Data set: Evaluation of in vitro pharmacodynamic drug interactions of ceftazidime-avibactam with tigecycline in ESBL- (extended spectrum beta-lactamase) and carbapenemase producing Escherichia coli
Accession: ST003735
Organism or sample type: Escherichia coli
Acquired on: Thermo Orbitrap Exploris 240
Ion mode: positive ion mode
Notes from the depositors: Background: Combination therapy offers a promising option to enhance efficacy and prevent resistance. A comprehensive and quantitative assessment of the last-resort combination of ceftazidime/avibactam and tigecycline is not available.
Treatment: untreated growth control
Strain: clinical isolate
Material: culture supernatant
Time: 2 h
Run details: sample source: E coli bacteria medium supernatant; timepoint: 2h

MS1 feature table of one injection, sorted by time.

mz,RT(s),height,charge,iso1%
571.3522,115,6.3e5,-,-
140.0526,115,5.8e5,-,-
782.5370,116,2.0e6,-,-
487.3121,116,1.6e6,1,27
459.2598,116,1.4e6,-,-
582.3124,116,1.4e6,1,33
378.2384,116,1.3e6,-,-
507.2419,116,1.1e6,1,33
471.2809,116,8.0e5,-,-
434.2394,116,6.8e5,-,-
245.1494,117,6.7e6,1,10
340.1864,117,4.5e6,-,-
227.1025,117,4.3e6,1,16
175.0864,117,1.0e6,-,-
519.2442,117,8.7e5,-,-
469.2288,117,8.7e5,-,-
610.3550,117,5.7e5,-,-
584.3645,119,4.7e6,1,31
471.2444,119,2.5e6,1,28
473.2963,119,1.3e6,1,27
251.1567,119,1.0e6,-,-
590.3294,119,1.0e6,-,-
201.1596,119,8.2e5,-,-
244.2018,119,7.9e5,-,-
586.4167,119,7.8e5,-,-
681.4171,119,7.3e5,1,35
503.2163,119,5.7e5,-,-
120.0806,121,1.9e6,-,-
440.1811,121,1.7e6,1,30
587.3840,121,8.8e5,-,-
298.1758,122,1.1e6,-,-
102.0548,122,9.6e5,-,-
226.1185,122,8.9e5,-,-
558.3490,122,8.0e5,-,-
321.1110,122,7.6e5,-,-
215.1388,123,6.9e6,1,12
273.1266,123,1.5e6,-,-
251.1430,123,1.4e6,-,-
339.1660,123,1.3e6,-,-
97.0759,123,1.1e6,-,-
675.4637,123,7.7e5,-,-
585.4327,123,7.0e5,-,-
608.4005,123,6.6e5,-,-
86.0638,123,6.4e5,-,-
160.1079,123,6.4e5,-,-
623.4198,123,5.9e5,-,-
323.1387,124,1.7e6,1,26
719.4688,124,1.2e6,1,44
659.4693,125,4.7e6,1,37
671.4693,125,4.7e6,1,32
344.2764,125,6.6e5,-,-
76.3894,125,6.4e5,-,-
594.3966,126,7.5e6,1,30
199.1803,126,7.5e6,1,18
588.4322,126,5.7e6,1,33
293.1129,126,3.6e6,1,17
709.4825,126,3.3e6,1,39
165.1021,126,2.0e6,-,-
622.4164,126,1.5e6,-,-
314.1709,126,1.4e6,-,-
130.0861,126,1.3e6,-,-
326.2435,126,1.0e6,-,-
371.2072,126,7.9e5,-,-
606.3867,126,6.5e5,-,-
574.4169,127,4.9e6,1,40
366.2359,127,4.2e6,1,19
185.1647,127,3.9e6,1,15
345.2512,127,3.6e6,-,-
382.2099,127,3.5e6,1,18
86.0948,127,3.1e6,-,-
377.2262,127,2.5e6,1,15
305.1703,127,9.8e5,-,-
725.4562,127,9.4e5,1,52
86.0641,127,8.3e5,-,-
681.4506,127,7.3e5,-,-
443.2496,127,7.1e5,-,-
365.2066,127,6.6e5,-,-
90.0548,128,3.3e6,-,-
170.0810,128,3.0e6,-,-
212.1028,128,1.4e6,-,-
707.4666,128,1.4e6,1,43
346.1428,128,8.5e5,-,-
70.0650,129,4.6e6,-,-
247.1110,129,1.1e6,-,-
228.4164,129,1.0e6,-,-
352.1322,129,7.8e5,-,-
392.1813,130,3.8e6,-,-
277.1217,130,1.7e6,-,-
364.2204,130,1.6e6,-,-
380.1943,130,1.3e6,-,-
337.1949,130,1.1e6,-,-
233.1739,130,8.9e5,-,-
269.1857,130,8.8e5,-,-
211.1439,131,3.0e6,1,14
279.1336,131,1.5e6,-,-
231.1767,131,1.4e6,-,-
374.2283,131,1.3e6,-,-
347.1596,131,6.3e5,-,-
346.2332,131,6.3e5,-,-
251.1383,131,6.2e5,-,-
70.0639,132,3.4e6,-,-
343.2357,132,3.2e6,-,-
183.1490,132,1.4e6,1,17
102.1024,132,1.3e6,-,-
219.1338,132,1.2e6,-,-
369.2130,132,9.3e5,-,-
228.4184,132,8.3e5,-,-
229.1614,132,7.5e5,-,-
85.5602,132,7.0e5,-,-
280.1670,132,6.5e5,-,-
657.4534,133,3.9e6,1,32
592.3809,133,1.7e6,-,-
323.1388,133,1.1e6,-,-
87.0996,133,8.3e5,-,-
705.4513,133,7.6e5,1,56
188.1279,133,6.6e5,-,-
289.1544,134,5.9e6,1,16
120.0807,134,4.0e6,1,12
669.4535,134,3.6e6,1,41
130.0497,134,2.1e6,-,-
306.1445,134,1.9e6,-,-
570.3854,134,1.7e6,1,26
201.1232,134,1.2e6,-,-
144.0653,134,7.1e5,-,-
677.4214,134,5.9e5,-,-
408.2489,135,2.6e6,1,26
482.2968,135,1.7e6,-,-
231.1623,135,1.7e6,-,-
251.1412,135,1.3e6,-,-
123.0915,135,1.2e6,-,-
219.0796,135,1.2e6,-,-
233.1751,135,9.9e5,-,-
393.1847,135,8.9e5,-,-
120.0782,135,7.8e5,-,-
780.5213,135,7.3e5,1,38
647.3752,135,7.0e5,-,-
539.2852,135,6.1e5,-,-
342.2273,136,1.7e6,-,-
215.1024,136,1.7e6,-,-
229.1465,136,7.7e5,-,-
594.3846,136,6.3e5,-,-
171.0763,136,5.8e5,-,-
72.0806,137,5.0e6,-,-
768.5211,137,1.1e6,1,36
135.0915,137,1.1e6,-,-
203.1389,137,8.3e5,-,-
280.1675,137,7.3e5,-,-
303.1698,137,6.0e5,-,-
231.1777,138,1.7e6,-,-
271.1650,138,1.5e6,-,-
410.1706,138,1.3e6,1,35
289.1391,138,1.1e6,-,-
229.1620,138,8.7e5,-,-
231.1602,138,7.6e5,-,-
376.1863,138,6.1e5,-,-
300.1551,139,2.7e6,-,-
360.2125,139,1.9e6,-,-
76.0391,139,9.3e5,-,-
259.1285,139,7.2e5,-,-
132.1017,140,7.5e6,-,-
514.3228,140,2.1e6,1,35
377.1452,141,1.3e6,-,-
106.0497,141,9.0e5,-,-
231.1584,141,8.4e5,-,-
362.2107,141,7.3e5,-,-
356.2651,141,9.1e5,-,-
331.1495,141,5.9e5,-,-
505.3014,142,6.9e6,1,30
139.0500,142,3.8e6,1,6
277.1177,142,3.3e6,1,20
449.2728,142,1.2e6,-,-
74.0599,142,9.3e5,-,-
87.0995,142,8.8e5,-,-
245.1762,143,2.8e6,-,-
337.2230,143,1.2e6,-,-
378.2383,143,1.1e6,-,-
677.4336,143,1.0e6,1,40
505.2286,143,8.8e5,-,-
233.1282,143,7.1e5,-,-
318.1444,143,5.7e5,-,-
355.1761,143,5.7e5,-,-
754.5057,144,1.9e6,1,43
74.0963,144,1.8e6,-,-
251.1567,144,1.0e6,-,-
229.1470,144,9.3e5,-,-
374.1706,144,9.0e5,-,-
553.2285,144,8.7e5,-,-
507.2808,144,5.7e5,-,-
99.0915,145,6.0e6,-,-
521.2963,145,1.6e6,-,-
550.2863,146,2.5e6,1,36
306.1080,146,2.5e6,-,-
288.0975,146,1.8e6,1,21
245.2372,146,1.2e6,-,-
303.1910,146,1.1e6,-,-
209.1283,146,1.1e6,-,-
604.3332,146,1.1e6,1,30
245.2012,146,8.6e5,-,-
525.3751,146,7.7e5,-,-
572.4009,147,4.2e6,1,35
544.3335,147,1.5e6,-,-
576.3957,147,1.2e6,-,-
323.1386,147,1.1e6,-,-
658.3992,147,8.1e5,-,-
426.3069,147,8.0e5,-,-
618.3487,147,7.2e5,-,-
561.4041,147,6.8e5,-,-
397.2441,147,5.7e5,-,-
70.0650,148,4.0e6,1,7
376.2227,148,3.1e6,1,30
659.4325,148,7.7e5,1,38
187.1439,148,7.0e5,-,-
100.0949,148,6.6e5,-,-
246.1828,149,4.6e6,1,13
489.3640,149,1.9e6,1,42
358.2082,149,1.6e6,-,-
61.2968,149,1.3e6,-,-
537.3752,149,9.2e5,-,-
610.3548,149,6.3e5,-,-
560.4010,150,2.4e6,-,-
574.4167,150,1.7e6,-,-
305.1492,150,1.6e6,1,20
475.3485,150,7.9e5,-,-
562.3802,150,7.8e5,-,-
118.1225,151,2.0e6,-,-
657.3958,151,1.9e6,-,-
558.3855,151,1.8e6,-,-
570.3487,151,7.3e5,-,-
153.1020,151,6.1e5,-,-
590.3542,151,5.8e5,1,48
392.1925,152,1.4e6,1,23
89.0418,152,8.5e5,-,-
376.1866,152,6.7e5,-,-
132.1017,153,7.3e6,-,-
251.1411,153,1.8e6,-,-
566.3653,153,1.3e6,1,33
83.0602,153,5.9e5,-,-
106.0683,153,5.9e5,-,-
575.4200,153,6.5e5,-,-
231.1337,153,6.3e5,-,-
245.1678,153,5.9e5,-,-
368.1942,153,5.8e5,-,-
227.1389,154,4.0e6,1,13
445.3016,154,7.6e5,-,-
435.2573,154,6.5e5,-,-
268.1289,155,3.9e6,1,11
461.2729,155,1.7e6,-,-
580.3817,155,1.1e6,1,32
251.1611,155,7.6e5,-,-
851.5579,155,7.1e5,-,-
559.3887,155,5.8e5,-,-
740.4902,156,2.1e6,1,48
468.2447,156,1.2e6,-,-
228.4170,156,9.2e5,-,-
94.0650,156,7.9e5,-,-
245.1352,156,6.4e5,-,-
252.1473,157,3.6e6,-,-
228.1706,157,1.8e6,-,-
306.1081,157,1.4e6,-,-
767.5088,157,1.3e6,-,-
477.2468,157,1.1e6,-,-
258.1443,157,1.0e6,-,-
288.0974,157,7.9e5,-,-
578.3653,158,3.9e6,1,33
199.1439,158,3.1e6,1,15
498.3280,158,8.4e5,-,-
715.4222,159,1.3e6,-,-
366.1786,159,1.2e6,-,-
677.4204,159,6.4e5,-,-
766.5057,160,3.0e6,-,-
287.1598,160,2.5e6,-,-
259.1107,160,1.0e6,-,-
169.1334,160,8.7e5,-,-
231.1582,160,7.5e5,-,-
328.2059,160,7.2e5,-,-
576.3131,160,6.4e5,-,-
245.1790,161,2.4e6,-,-
251.1585,161,1.9e6,-,-
328.2123,161,1.9e6,-,-
328.2354,161,1.8e6,-,-
120.0805,161,1.5e6,-,-
385.2805,161,1.2e6,1,23
60.0442,161,1.2e6,-,-
70.0650,162,4.2e6,-,-
293.1128,162,3.7e6,1,15
183.1126,162,1.7e6,1,11
233.1493,162,5.8e5,-,-
229.1596,163,2.6e6,-,-
457.2288,163,2.4e6,1,24
300.1549,163,2.1e6,1,17
557.3731,163,9.1e5,-,-
530.3177,163,6.0e5,-,-
115.0864,163,5.8e5,-,-
229.1181,164,7.0e6,1,9
329.2199,164,2.3e6,-,-
554.3175,164,6.8e5,-,-
643.4378,165,3.2e6,1,38
254.1171,165,1.2e6,-,-
229.1467,165,1.1e6,-,-
653.3854,165,8.4e5,-,-
326.1706,166,1.8e6,-,-
245.1493,166,1.7e6,1,15
166.0721,166,1.3e6,-,-
521.2233,166,1.2e6,1,31
279.1589,166,6.7e5,-,-
180.1494,166,6.6e5,-,-
275.1024,166,6.1e5,-,-
280.1672,167,6.8e5,-,-
81.0333,167,6.5e5,-,-
687.4093,167,8.5e5,-,-
578.3176,167,8.4e5,1,37
163.1228,167,6.8e5,-,-
120.0806,168,1.6e6,-,-
279.1622,168,1.1e6,-,-
228.4182,168,7.6e5,-,-
61.0395,169,1.8e6,-,-
594.3851,169,8.0e5,-,-
210.1122,169,6.0e5,-,-
360.1951,170,6.2e6,1,22
251.1568,170,2.2e6,-,-
539.3179,170,1.4e6,-,-
280.1674,170,7.6e5,-,-
489.2007,170,5.9e5,-,-
124.0391,171,1.7e6,-,-
604.3332,171,5.8e5,-,-
306.1080,172,1.9e6,-,-
247.1187,172,1.9e6,1,17
288.0974,172,1.1e6,-,-
749.4061,172,1.1e6,1,43
307.1110,172,7.2e5,-,-
231.1620,173,1.5e6,-,-
229.1468,173,1.2e6,-,-
251.1421,174,1.9e6,-,-
251.1430,174,1.7e6,-,-
156.1129,174,1.2e6,-,-
183.1490,174,8.0e5,-,-
272.1390,174,6.8e5,-,-
554.2811,174,5.7e5,-,-
721.3866,175,1.6e6,-,-
128.0704,175,1.1e6,-,-
164.0704,175,7.3e5,-,-
253.1538,175,6.7e5,-,-
562.3340,175,6.2e5,-,-
701.4069,176,1.3e6,1,39
699.3908,176,1.1e6,-,-
265.1446,176,6.8e5,-,-
558.3275,177,2.0e6,1,39
721.4483,177,9.2e5,1,45
378.2132,178,1.4e6,-,-
741.4282,178,8.8e5,-,-
292.1287,178,5.9e5,-,-
240.1017,179,7.0e6,1,17
644.3755,179,2.2e6,1,40
245.1283,179,1.2e6,-,-
219.1126,179,7.7e5,-,-
358.1429,179,6.4e5,-,-
722.3898,179,6.2e5,-,-
350.2071,180,5.5e6,1,21
521.1727,180,1.2e6,1,43
209.1283,180,9.5e5,-,-
362.2106,180,9.3e5,1,18
513.2675,180,8.9e5,1,24
286.1376,180,8.8e5,-,-
120.0806,180,3.6e6,-,-
580.3700,180,1.1e6,-,-
623.3837,180,9.0e5,-,-
206.1173,180,9.0e5,-,-
624.3962,180,8.0e5,-,-
658.3786,180,7.2e5,1,49
416.2155,180,7.1e5,-,-
787.4583,180,6.5e5,-,-
446.3051,180,6.4e5,-,-
219.1491,180,6.2e5,-,-
529.2416,180,6.1e5,-,-
266.1508,180,6.1e5,-,-
261.0901,181,4.3e6,1,12
85.0759,181,1.5e6,-,-
266.1515,181,6.9e5,-,-
285.1342,182,3.9e6,-,-
735.3911,182,9.7e5,-,-
235.1438,182,9.1e5,-,-
493.2267,182,6.0e5,-,-
388.2074,182,5.8e5,-,-
656.3656,182,5.8e5,-,-
525.2701,183,2.9e6,1,30
622.3800,183,2.3e6,-,-
445.3017,183,2.2e6,-,-
229.1471,183,1.2e6,-,-
189.1021,183,8.0e5,-,-
556.3333,184,1.1e6,-,-
719.4324,184,7.0e5,-,-
104.0527,184,6.7e5,-,-
607.3802,185,1.0e6,-,-
396.1949,186,1.8e6,1,24
733.3772,186,6.0e5,-,-
287.1710,187,3.8e6,1,15
174.1235,187,7.2e5,-,-
227.1251,189,6.7e5,-,-
342.2133,190,1.7e6,-,-
560.3644,191,6.5e5,-,-
